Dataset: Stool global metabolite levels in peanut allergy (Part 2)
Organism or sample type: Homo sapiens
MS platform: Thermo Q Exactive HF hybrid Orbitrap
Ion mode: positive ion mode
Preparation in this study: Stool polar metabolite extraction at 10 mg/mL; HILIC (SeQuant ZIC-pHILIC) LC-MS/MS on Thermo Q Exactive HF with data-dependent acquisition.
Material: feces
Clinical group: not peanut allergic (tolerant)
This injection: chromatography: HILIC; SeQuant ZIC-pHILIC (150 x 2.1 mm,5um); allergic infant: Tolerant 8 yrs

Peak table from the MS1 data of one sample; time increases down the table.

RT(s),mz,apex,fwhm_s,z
10,130.0867,5.4e5,16,1
10,354.2836,2.5e5,13,-
10,207.1597,1.6e5,6,-
11,171.1495,6.1e5,39,1
11,168.1234,3.5e5,8,-
11,151.0969,3.3e5,10,-
15,123.0559,1.6e5,17,-
17,128.0712,1.4e5,39,-
52,139.0183,1.5e5,48,-
58,81.0535,2.1e5,155,-
66,236.1840,2.4e5,108,-
84,338.3407,1.5e5,72,-
85,171.1130,5.8e5,158,-
111,139.0182,2.0e5,104,-
122,168.9463,6.6e5,142,-
122,146.9805,5.8e5,154,1
122,163.1332,3.1e5,157,-
127,152.1284,4.0e5,121,1
130,89.1080,2.3e5,152,-
131,338.3411,1.6e5,69,-
157,338.3419,1.7e5,37,-
158,234.0775,3.0e5,15,1
165,634.5426,2.0e5,15,1
167,371.3164,5.8e5,10,1
168,388.3434,3.0e5,12,1
171,283.2636,6.6e5,13,1
173,551.3601,3.8e5,17,1
173,317.2874,3.1e5,15,-
173,271.2271,3.1e5,12,-
173,372.3105,1.4e5,19,-
175,393.2867,6.7e5,16,1
175,276.2171,3.4e5,11,-
175,277.2167,3.4e5,17,-
175,288.2537,3.2e5,14,-
175,263.2377,2.1e5,12,-
177,330.2643,7.7e5,14,1
177,272.2012,5.1e5,14,1
177,305.2116,4.1e5,19,-
177,380.2447,2.2e5,11,1
177,307.2179,1.5e5,16,-
